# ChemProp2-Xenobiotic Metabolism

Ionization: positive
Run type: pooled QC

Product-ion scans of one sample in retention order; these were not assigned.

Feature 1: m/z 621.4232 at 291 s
• [74.0971,100]
• [147.1857,9]
• [183.1624,53]
• [185.1594,14]

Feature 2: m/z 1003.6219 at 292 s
• [74.0971,62]
• [147.1857,14]
• [183.1624,100]
• [185.1594,30]
• [292.2284,7]
• [401.2943,26]
• [403.2914,34]
• [405.2868,5]

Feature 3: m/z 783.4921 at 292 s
• [74.0971,93]
• [147.1856,15]
• [183.1625,100]
• [185.1592,17]
• [219.2007,6]
• [292.2276,7]
• [401.2929,11]
• [403.2903,6]

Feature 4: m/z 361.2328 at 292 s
• [62.9824,5]
• [74.0968,6]
• [123.1443,3]
• [164.1644,2]
• [303.3332,6]
• [343.1635,10]
• [343.2123,3]
• [361.2320,100]

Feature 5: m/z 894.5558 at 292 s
• [74.0971,89]
• [147.1856,16]
• [183.1624,100]
• [185.1593,33]
• [292.2284,5]
• [294.2245,5]
• [401.2934,15]
• [403.2914,22]
• [405.2882,5]

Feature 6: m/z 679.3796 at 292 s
• [74.0971,62]
• [96.0788,8]
• [132.0553,100]
• [134.0524,20]
• [147.1855,5]
• [183.1624,24]
• [185.1593,5]
• [205.1441,15]
• [241.1208,11]
• [243.1174,6]
• [350.1870,8]
• [352.1840,6]

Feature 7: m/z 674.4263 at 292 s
• [74.0971,100]
• [147.1856,15]
• [183.1625,79]
• [185.1595,13]

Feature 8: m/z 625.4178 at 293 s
• [74.0971,100]
• [147.1856,9]
• [183.1624,24]
• [185.1594,35]
• [217.8435,4]

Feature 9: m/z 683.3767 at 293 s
• [54.9987,5]
• [74.0971,99]
• [76.0262,5]
• [77.9253,6]
• [82.0347,5]
• [96.0788,18]
• [118.9215,5]
• [132.0551,100]
• [134.0523,94]
• [147.1859,6]
• [183.1624,22]
• [185.1593,17]
• [186.1601,5]
• [205.1445,17]
• [207.1419,14]
• [222.7655,11]
• [241.1199,6]
• [243.1185,19]
• [305.1646,5]
• [349.9939,5]
• [352.1844,9]
• [354.1821,12]
• [358.9327,5]

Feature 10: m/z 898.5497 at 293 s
• [74.0971,100]
• [75.1004,5]
• [147.1855,18]
• [183.1625,71]
• [184.1654,4]
• [185.1595,70]
• [294.2238,8]
• [303.3209,6]
• [403.2921,20]
• [405.2894,22]

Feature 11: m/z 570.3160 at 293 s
• [74.0971,81]
• [96.0789,14]
• [132.0553,100]
• [134.0524,25]
• [183.1625,12]
• [205.1443,12]
• [241.1205,6]
• [303.3195,6]

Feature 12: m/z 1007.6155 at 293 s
• [74.0971,100]
• [147.1859,16]
• [183.1624,78]
• [184.1661,7]
• [185.1594,64]
• [294.2231,9]
• [401.2935,7]
• [403.2918,36]
• [405.2884,31]
• [575.8953,5]

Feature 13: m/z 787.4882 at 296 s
• [74.0971,100]
• [132.0550,7]
• [147.1856,15]
• [183.1625,62]
• [185.1594,45]
• [219.1453,6]
• [219.1701,6]
• [294.2252,4]
• [303.3298,4]
• [403.2902,7]
• [405.2896,4]

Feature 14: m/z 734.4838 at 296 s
• [74.0971,100]
• [147.1857,12]
• [183.1624,48]
• [185.1594,48]

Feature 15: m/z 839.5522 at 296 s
• [74.0971,100]
• [147.1855,7]
• [183.1627,71]
• [185.1589,11]
• [219.8430,7]
• [219.8633,11]
• [222.9137,5]
• [292.2294,10]
• [480.4674,7]

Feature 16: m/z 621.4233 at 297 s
• [74.0971,100]
• [147.1856,9]
• [183.1624,52]
• [185.1594,13]

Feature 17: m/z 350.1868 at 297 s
• [74.0971,100]
• [96.0790,19]
• [132.0552,63]
• [185.1696,4]
• [203.7725,5]
• [268.9178,5]
• [303.3307,8]
• [345.9185,5]

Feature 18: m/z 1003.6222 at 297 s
• [74.0971,72]
• [147.1857,17]
• [183.1624,100]
• [185.1594,30]
• [292.2293,5]
• [294.2255,6]
• [401.2943,26]
• [403.2908,27]
• [405.2893,5]

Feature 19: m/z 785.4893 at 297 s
• [74.0971,100]
• [147.1858,16]
• [183.1625,86]
• [185.1595,31]
• [292.2277,5]
• [401.2941,8]
• [403.2900,10]

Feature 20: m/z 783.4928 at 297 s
• [74.0971,100]
• [147.1855,14]
• [183.1625,100]
• [185.1596,16]
• [292.2275,7]
• [401.2928,11]
• [403.2913,8]

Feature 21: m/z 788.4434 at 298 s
• [74.0971,100]
• [75.1002,6]
• [132.0551,57]
• [134.0526,8]
• [147.1858,6]
• [183.1624,35]
• [184.1653,9]
• [185.1593,18]
• [186.1621,6]
• [205.1441,11]
• [241.1216,9]
• [243.1167,5]
• [269.0081,4]
• [303.3386,4]
• [350.1884,19]
• [352.1816,10]
• [560.8829,4]
• [635.4324,15]

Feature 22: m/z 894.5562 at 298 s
• [74.0971,91]
• [147.1857,17]
• [183.1624,100]
• [185.1593,35]
• [292.2282,5]
• [294.2246,4]
• [401.2946,13]
• [403.2914,21]

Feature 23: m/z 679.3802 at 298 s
• [74.0971,67]
• [96.0790,7]
• [132.0552,100]
• [134.0524,19]
• [183.1626,23]
• [185.1597,6]
• [205.1441,14]
• [241.1209,13]
• [243.1182,6]
• [350.1867,7]
• [352.1834,9]

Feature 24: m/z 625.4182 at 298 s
• [74.0971,100]
• [147.1856,10]
• [183.1624,26]
• [185.1593,36]

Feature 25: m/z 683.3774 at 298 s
• [74.0971,100]
• [94.0793,5]
• [96.0788,17]
• [132.0552,98]
• [134.0524,92]
• [183.1624,21]
• [185.1595,19]
• [205.1444,14]
• [207.1416,15]
• [222.7685,10]
• [230.1206,6]
• [241.1186,7]
• [243.1175,15]
• [245.1160,5]
• [341.3210,5]
• [352.1841,14]
• [354.1805,11]
• [408.0178,6]

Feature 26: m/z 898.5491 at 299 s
• [74.0971,100]
• [132.0550,4]
• [147.1857,15]
• [183.1626,75]
• [184.1647,7]
• [185.1594,69]
• [294.2242,8]
• [401.2936,4]
• [403.2917,21]
• [405.2895,19]

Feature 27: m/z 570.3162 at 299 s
• [74.0971,71]
• [96.0788,11]
• [132.0552,100]
• [134.0522,23]
• [183.1620,11]
• [205.1440,8]
• [241.1216,5]

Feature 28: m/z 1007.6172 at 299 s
• [74.0971,100]
• [80.9236,5]
• [83.9696,5]
• [147.1854,26]
• [183.1626,89]
• [185.1599,68]
• [186.1628,5]
• [206.8676,5]
• [208.0218,6]
• [260.0236,6]
• [310.3852,5]
• [321.6538,7]
• [401.2961,13]
• [403.2931,43]
• [405.2892,25]
• [627.8558,6]

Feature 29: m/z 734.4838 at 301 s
• [74.0971,100]
• [147.1857,12]
• [183.1624,51]
• [185.1593,48]

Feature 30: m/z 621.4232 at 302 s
• [74.0971,100]
• [147.1858,8]
• [183.1625,48]
• [185.1595,12]

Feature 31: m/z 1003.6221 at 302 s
• [74.0971,64]
• [147.1859,14]
• [183.1625,100]
• [185.1596,25]
• [292.2263,7]
• [294.2249,4]
• [401.2941,29]
• [403.2911,35]
• [405.2884,8]

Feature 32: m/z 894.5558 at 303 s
• [74.0971,89]
• [147.1858,18]
• [183.1624,100]
• [185.1594,32]
• [292.2288,6]
• [294.2252,6]
• [401.2942,16]
• [403.2912,25]
• [405.2889,5]

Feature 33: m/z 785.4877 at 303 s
• [74.0971,100]
• [147.1859,17]
• [183.1624,85]
• [185.1592,35]
• [292.2274,4]
• [294.2255,6]
• [401.2953,4]
• [403.2901,9]

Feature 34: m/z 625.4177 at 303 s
• [74.0971,100]
• [147.1856,9]
• [183.1624,23]
• [185.1595,36]

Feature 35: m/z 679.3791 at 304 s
• [74.0971,66]
• [96.0790,8]
• [132.0552,100]
• [134.0522,19]
• [147.1852,5]
• [183.1625,20]
• [185.1600,5]
• [205.1444,14]
• [241.1214,13]
• [243.1169,6]
• [350.1869,7]
• [352.1845,8]

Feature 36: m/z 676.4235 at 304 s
• [74.0971,100]
• [147.1856,13]
• [183.1624,67]
• [185.1594,31]
• [219.7870,6]

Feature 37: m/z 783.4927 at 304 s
• [74.0971,88]
• [147.1859,14]
• [183.1624,100]
• [185.1590,17]
• [292.2271,8]
• [401.2941,9]
• [403.2928,9]

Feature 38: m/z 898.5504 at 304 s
• [74.0971,100]
• [132.0553,5]
• [147.1857,18]
• [183.1625,73]
• [184.1651,8]
• [185.1594,65]
• [294.2249,7]
• [403.2919,20]
• [405.2880,19]

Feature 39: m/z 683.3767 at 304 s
• [63.9024,4]
• [74.0971,100]
• [96.0789,16]
• [132.0552,96]
• [133.0583,6]
• [134.0522,95]
• [145.1326,5]
• [147.1854,7]
• [157.1847,5]
• [183.1622,16]
• [184.8658,5]
• [185.1592,10]
• [205.1443,12]
• [207.1418,12]
• [209.2301,5]
• [243.1186,19]
• [245.1140,7]
• [352.1876,8]
• [354.1808,9]
• [413.8116,5]

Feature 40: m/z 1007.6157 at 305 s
• [74.0971,100]
• [147.1855,12]
• [183.1622,74]
• [184.1660,9]
• [185.1594,47]
• [294.2246,10]
• [303.3294,8]
• [401.2929,8]
• [403.2911,24]
• [405.2872,19]
• [496.3360,7]
• [795.4984,4]
